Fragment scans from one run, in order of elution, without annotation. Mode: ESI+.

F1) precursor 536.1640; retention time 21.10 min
   mass/charge         height
-----------------------------
       149.045            464
       167.055            183
       221.084             89
       223.063             97
       225.043             33
       239.095             62
       281.051            506
       299.061            999
       341.017             65
       344.976            204
       359.028            162
       415.036            404

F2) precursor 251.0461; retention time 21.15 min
   mass/charge         height
-----------------------------
       117.125            154
       123.132            161
       153.200            134
       154.096            502
       175.198            101
       191.065            137
       193.186            214
       194.197            209
       195.244            125
       205.229            122
       209.142            147
       215.131            153
       233.165            999
       234.208            112

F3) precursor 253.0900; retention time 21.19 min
   mass/charge         height
-----------------------------
       138.129            494
       139.034            142
       140.115            123
       153.143            211
       178.177            103
       180.199            666
       181.177            245
       192.950             79
       195.099            363
       196.179            448
       207.244             56
       210.909            173
       235.214            999
       236.232            270

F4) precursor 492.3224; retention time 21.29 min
   mass/charge         height
-----------------------------
       149.931            228
       174.062            217
       176.063            239
       277.035            223
       282.767            248
       301.054            282
       347.394            272
       363.176            456
       368.196            230
       379.317            251
       397.898            242
       431.183            618
       449.197            999
       474.299            264

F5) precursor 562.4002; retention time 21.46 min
   mass/charge         height
-----------------------------
       237.030            121
       329.930            138
       362.168            101
       363.263            124
       450.355            171
       486.390            106
       502.344            264
       503.313            416
       504.385            153
       505.450            169
       506.443            134
       527.471            268
       544.261            999
       545.302            409

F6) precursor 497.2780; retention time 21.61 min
   mass/charge         height
-----------------------------
       104.115             35
       184.050            188
       185.058             61
       349.415             39
       409.467             49
       437.472             68
       438.887             48
       441.273            999
       442.339            100
       461.429             92
       478.435            241
       479.434            956
       480.420            173
       488.959             52

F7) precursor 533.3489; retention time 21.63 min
   mass/charge         height
-----------------------------
       391.300            195
       392.385            244
       393.260            952
       474.325            132
       475.151             85
       476.363            111
       478.322            165
       490.177             72
       491.409            139
       498.552             72
       499.425            186
       516.457            999
       517.410            475
       525.288             67

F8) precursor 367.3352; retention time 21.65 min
   mass/charge         height
-----------------------------
       189.155            418
       203.219            650
       215.198            432
       217.219            508
       229.226            491
       243.253            536
       245.230            421
       255.192            484
       257.263            806
       271.312            442
       285.295            853
       297.271            372
       311.312            483
       349.333            999

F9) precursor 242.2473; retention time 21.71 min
   mass/charge         height
-----------------------------
       109.116             53
       143.190             74
       149.182             38
       154.204             40
       164.152             89
       183.206             70
       185.173            102
       189.239            260
       199.186             62
       200.238            237
       207.149            581
       214.265             46
       224.201            940
       225.270            999

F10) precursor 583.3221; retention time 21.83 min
   mass/charge         height
-----------------------------
       104.107            924
       155.010            747
       162.906            999
       163.012            341
       184.073            713
       294.249            157
       323.018            417
       323.173            156
       341.307            226
       384.772            183
       443.348            173
       460.410            508
       569.695            158
       583.315            270

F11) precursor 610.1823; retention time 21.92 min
   mass/charge         height
-----------------------------
       149.045            183
       167.055             71
       221.084            271
       225.042             32
       239.094            184
       281.050            146
       285.009            390
       299.061            267
       344.976             65
       355.069            999
       400.984            105
       415.036             91
       418.994            102

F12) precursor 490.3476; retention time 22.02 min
   mass/charge         height
-----------------------------
       302.353            140
       334.341            122
       350.297            211
       351.410            532
       352.316            234
       371.374            113
       405.219            110
       430.524            204
       432.231            118
       434.321            230
       444.457            147
       455.367            315
       472.516            853
       473.350            999

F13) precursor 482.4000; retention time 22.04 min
   mass/charge         height
-----------------------------
       283.193            525
       341.306             52
       424.395             44
       464.423            288
       465.434            999

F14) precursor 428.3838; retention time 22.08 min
   mass/charge         height
-----------------------------
       129.003            106
       203.076             93
       269.269            321
       270.202            369
       285.194            100
       309.304            556
       319.018            503
       341.065            276
       368.197             95
       383.432             89
       386.280            132
       393.357            122
       410.385            999
       411.369            938

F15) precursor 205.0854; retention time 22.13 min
   mass/charge         height
-----------------------------
       104.063             62
       109.106            125
       135.107             72
       145.049             60
       147.089            202
       149.034            999
       149.851             66
       160.194             48
       161.014            119
       163.117            195
       164.032            270
       177.151            290
       187.182            332
       193.103             40

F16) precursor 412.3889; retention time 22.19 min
   mass/charge         height
-----------------------------
       269.175             78
       299.219            112
       313.278             90
       326.847            125
       335.210            149
       349.413            173
       352.292            429
       353.305             96
       354.331            212
       355.168            136
       370.259             82
       377.325            135
       394.215            999
       395.241            919

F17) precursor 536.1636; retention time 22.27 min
   mass/charge         height
-----------------------------
       149.045            422
       167.055            183
       221.084            103
       223.063             87
       225.043             37
       239.095             64
       281.051            535
       299.061            999
       341.017             70
       344.976            205
       359.028            163
       415.036            409

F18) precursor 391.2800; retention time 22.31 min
   mass/charge         height
-----------------------------
       113.059            293
       149.041            814
       167.021            205
       195.121             33
       261.232             91
       279.125            999
       331.294             55
       333.322             37
       345.385             31
       355.358             31
       373.334            365
       374.276             50

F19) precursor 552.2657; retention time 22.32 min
   mass/charge         height
-----------------------------
        90.977             67
        95.086             39
       124.937             46
       167.979            355
       176.992             96
       184.072             30
       185.990             89
       226.021             67
       441.237            999
       463.219            215
       506.261            475
       509.221             65
       552.266            298

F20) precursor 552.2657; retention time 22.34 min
   mass/charge         height
-----------------------------
       167.942             45
       239.276             48
       367.409             75
       441.381            277
       484.393            315
       485.497             42
       491.508             45
       494.584             48
       506.366            999
       507.449            103
       509.364             57
       517.540             38
       534.345            340
       535.419            108

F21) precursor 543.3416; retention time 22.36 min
   mass/charge         height
-----------------------------
       283.313            160
       403.311            106
       411.332             72
       457.911            108
       459.295             98
       483.258            145
       485.258            205
       497.445             77
       499.156             86
       507.459             75
       508.435            136
       525.426            999
       526.515            388
       534.946            155

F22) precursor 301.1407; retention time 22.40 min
   mass/charge         height
-----------------------------
       135.061            167
       161.170            118
       173.209             83
       201.158             93
       217.104            476
       219.165            112
       227.130             84
       240.209            213
       241.164            131
       245.222             95
       259.231            109
       265.234            109
       269.327             93
       283.229            999

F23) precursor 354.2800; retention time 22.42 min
   mass/charge         height
-----------------------------
       103.038            999
       175.104            608
       301.359             39
       336.332            536
       337.289            699

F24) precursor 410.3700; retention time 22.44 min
   mass/charge         height
-----------------------------
       109.014             53
       251.939             78
       280.237             69
       281.354             86
       336.277            119
       347.210             52
       350.148            193
       351.220            189
       352.302            785
       365.074             71
       369.189            105
       375.379            267
       392.350            999
       393.328            562

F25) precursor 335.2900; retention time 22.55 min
   mass/charge         height
-----------------------------
       137.128             95
       149.082             88
       161.129             68
       195.171             76
       209.107             83
       221.241             74
       223.253             83
       237.262             77
       251.235             69
       279.251            173
       289.337             81
       291.227             77
       299.350            249
       317.282            999

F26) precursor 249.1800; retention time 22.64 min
   mass/charge         height
-----------------------------
       132.142            999
       133.162             31
       135.074            131
       149.149             56
       151.178             37
       175.092            168
       179.145             38
       189.233             50
       193.238             36
       231.192            422
       232.113             44

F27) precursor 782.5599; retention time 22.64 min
   mass/charge         height
-----------------------------
        95.085             38
       133.086            126
       146.981             58
       184.073            168
       307.262            999
       599.500             43

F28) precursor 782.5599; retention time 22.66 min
   mass/charge         height
-----------------------------
       307.255            464
       439.415             47
       600.024             45
       671.453             32
       679.361             60
       684.759             44
       697.506             34
       721.801             75
       723.436            165
       747.756             32
       751.892             37
       764.408             73
       765.701            999

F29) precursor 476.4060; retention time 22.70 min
   mass/charge         height
-----------------------------
       209.183             40
       321.328             73
       364.313            999
       365.282             53
       419.341             95
       420.276            477
       441.423             80
       458.407             83
       459.341            196

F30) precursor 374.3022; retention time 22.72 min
   mass/charge         height
-----------------------------
       111.127             36
       113.113             49
       245.079            999
       246.012             46
       255.292             34
       284.208             84
       296.258             57
       313.939             92
       315.114             35
       338.306             44
       339.273             61
       346.235             34
       356.295            295
       357.259            319

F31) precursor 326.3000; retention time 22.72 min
   mass/charge         height
-----------------------------
       298.310            999
       326.305            598

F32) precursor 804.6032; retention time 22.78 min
   mass/charge         height
-----------------------------
       353.339             49
       591.493            129
       605.742             72
       619.670            221
       692.922             39
       743.591             31
       744.489             40
       786.681             88
       787.676            999

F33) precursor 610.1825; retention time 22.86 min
   mass/charge         height
-----------------------------
       149.045            161
       167.055             65
       221.084            221
       225.042             30
       239.094            151
       281.051            108
       285.009            260
       299.061            202
       344.976             52
       355.069            999
       400.984             85
       415.036            103
       418.994             74

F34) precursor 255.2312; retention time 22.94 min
   mass/charge         height
-----------------------------
       129.096             31
       141.060             34
       143.155             31
       171.186             42
       185.191             41
       195.198            123
       209.238             76
       237.200            999
       238.117             55

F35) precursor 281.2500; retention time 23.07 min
   mass/charge         height
-----------------------------
       123.148             68
       137.041             96
       151.167            102
       169.176            102
       179.196             64
       183.151             81
       197.218            109
       207.149            327
       221.282             91
       224.283             96
       225.275             74
       245.227            167
       263.266            999
       264.251            216

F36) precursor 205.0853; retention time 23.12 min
   mass/charge         height
-----------------------------
       105.081             54
       111.049             66
       131.163             48
       134.137            143
       135.048            224
       145.084             55
       146.969            112
       149.093            999
       161.179             63
       163.080            271
       163.972            299
       177.143            230
       187.205            458
       188.120            380

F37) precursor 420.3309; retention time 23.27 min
   mass/charge         height
-----------------------------
       171.105            376
       266.303            274
       403.279            999

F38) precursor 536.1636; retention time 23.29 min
   mass/charge         height
-----------------------------
       149.045            474
       167.055            194
       184.073             40
       221.084             91
       223.063             88
       239.094             58
       281.050            531
       299.061            999
       341.016             66
       344.976            208
       359.028            158
       415.035            448

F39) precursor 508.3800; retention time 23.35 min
   mass/charge         height
-----------------------------
       104.050            342
       184.168             43
       365.288             35
       367.312            999
       406.358            111
       421.390             87
       423.222             52
       431.298             51
       448.311             86
       449.419             42
       450.313             74
       472.389             42
       490.347            399
       491.382            310

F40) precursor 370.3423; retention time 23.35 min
   mass/charge         height
-----------------------------
       116.968            211
       118.983             33
       135.080            232
       136.084            123
       149.059             60
       150.062             40
       195.036            999
       248.174             34
       268.950             49
       310.996             38
       328.083             53
       329.008             58
       352.322             60
       352.386             38

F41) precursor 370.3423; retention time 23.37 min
   mass/charge         height
-----------------------------
       247.223            264
       248.249            424
       285.261             83
       295.146             78
       295.974             77
       310.284            267
       311.273            110
       328.240            101
       329.073            429
       334.324            138
       335.325             92
       352.415            999
       353.363            762
       355.193             87

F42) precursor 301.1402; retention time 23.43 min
   mass/charge         height
-----------------------------
       149.083            112
       203.220             94
       217.180            296
       227.251             85
       240.302            145
       241.238             93
       243.251            145
       245.200             99
       255.215             77
       257.255             92
       259.299            101
       265.267             79
       270.325            162
       283.241            999

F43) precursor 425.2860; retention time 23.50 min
   mass/charge         height
-----------------------------
       281.231             67
       293.278             75
       303.239             65
       313.377             62
       315.185             52
       347.273            131
       365.361            324
       367.364            170
       369.310            145
       379.379             49
       384.133             42
       389.304            161
       407.354            999
       408.451            301

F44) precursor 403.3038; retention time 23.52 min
   mass/charge         height
-----------------------------
       171.193            481
       273.232             97
       283.354            660
       284.334            246
       319.068             97
       329.206            889
       343.256            105
       347.271             86
       357.390             78
       361.257             73
       367.209             91
       384.381             98
       385.327            999
       386.220            214

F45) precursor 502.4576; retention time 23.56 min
   mass/charge         height
-----------------------------
       140.100             68
       251.198             45
       363.356            404
       389.399             71
       390.367            999
       391.054             42
       485.456             60

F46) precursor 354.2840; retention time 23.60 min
   mass/charge         height
-----------------------------
       103.048            999
       175.088            676
       267.116             51
       294.302             33
       312.357             32
       318.301             30
       319.305            133
       336.319            308
       337.281            621

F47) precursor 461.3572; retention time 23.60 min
   mass/charge         height
-----------------------------
       100.112            173
       137.987            108
       169.988            127
       343.127            240
       359.028            264
       419.248            999
       444.340            202
       461.361            683

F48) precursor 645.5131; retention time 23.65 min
   mass/charge         height
-----------------------------
       138.128             11
       156.138             16
       378.260             17
       490.385            365
       491.389             28
       532.384             32
       533.388            198
       584.521             24
       645.513            999

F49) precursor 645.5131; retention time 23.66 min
   mass/charge         height
-----------------------------
       378.261             33
       489.692             51
       490.448            974
       491.550             55
       525.302             38
       532.466            194
       533.481            999
       560.047             43
       584.593             46
       615.231             32
       627.415             99
       628.580             82

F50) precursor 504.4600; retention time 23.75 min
   mass/charge         height
-----------------------------
       140.130             45
       141.178             39
       363.400            131
       364.383            350
       390.429            336
       391.400            999
       392.400            327
       486.480             60
       487.372             35

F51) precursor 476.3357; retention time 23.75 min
   mass/charge         height
-----------------------------
       133.085            156
       195.138            315
       209.150            136
       321.275            402
       322.278             71
       363.273            999
       364.137             71
       364.278            443
       402.195             53
       403.350            102
       404.357             50
       420.203             76
       460.375            251
       461.379             98

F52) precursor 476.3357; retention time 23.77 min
   mass/charge         height
-----------------------------
       347.351             31
       363.356            178
       364.321             80
       403.310            451
       420.300             68
       441.489             45
       459.393            999
       460.330             50

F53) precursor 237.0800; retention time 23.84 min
   mass/charge         height
-----------------------------
       116.968            507
       134.978             82
       195.036            999
       237.083            143

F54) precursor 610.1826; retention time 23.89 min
   mass/charge         height
-----------------------------
       149.045            137
       167.055             54
       221.084            243
       239.095            159
       281.051            110
       285.009            269
       299.061            210
       344.976             55
       355.070            999
       400.984             80
       415.036             95
       418.995             91

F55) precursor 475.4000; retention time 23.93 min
   mass/charge         height
-----------------------------
       209.213             36
       321.272            212
       363.303            999
       364.333             52
       403.377             70
       419.192            290
       457.448             87
       460.441            216

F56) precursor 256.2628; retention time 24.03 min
   mass/charge         height
-----------------------------
        99.084             63
       153.126             71
       164.153             54
       196.249            604
       197.120            142
       198.173            123
       200.169             56
       210.269            151
       214.183            193
       220.236            176
       229.089             52
       238.216            999
       239.104            398
       239.737             77

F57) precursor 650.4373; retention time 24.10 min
   mass/charge         height
-----------------------------
       184.031            999
       307.316            281
       309.253             39
       508.424             63
       509.495            124
       538.618             40
       565.213             35
       587.317             38
       589.355             85
       590.491             50
       591.526             38
       632.476            128
       633.556            895

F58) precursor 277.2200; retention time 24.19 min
   mass/charge         height
-----------------------------
       132.173            226
       146.102            862
       149.144            216
       151.148            367
       163.093            192
       165.081            361
       175.070            999
       203.121            264
       217.183            189
       221.275            203
       231.221            195
       249.230            190
       259.200            987
       260.076            237

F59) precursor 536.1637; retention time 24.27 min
   mass/charge         height
-----------------------------
       149.044            448
       167.055            174
       221.084            102
       223.063             94
       225.042             35
       239.094             57
       281.050            531
       299.061            999
       341.016             69
       344.975            218
       359.027            145
       415.035            385

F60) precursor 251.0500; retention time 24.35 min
   mass/charge         height
-----------------------------
       117.150            189
       123.119             80
       153.136             95
       154.144            897
       175.095            129
       179.164            170
       191.045            221
       193.031            183
       194.229            322
       205.229            113
       209.155            143
       215.218            168
       233.134            999
       234.009            252

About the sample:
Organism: Homo sapiens
MS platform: LTQ Orbitrap Velos
Preparation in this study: MPLEx chloroform/methanol extraction; lipid (organic) phase analysed by LC-MS/MS on LTQ Orbitrap Velos, positive mode, HSS T3 column.
Treatment: icMERS-CoV infection
Method: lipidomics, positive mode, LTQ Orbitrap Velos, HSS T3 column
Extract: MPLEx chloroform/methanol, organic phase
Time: 0 h
Material: primary human airway epithelial cells
Title: Primary human airway epithelial cells lipidome response to an icMERS coronavirus
MassIVE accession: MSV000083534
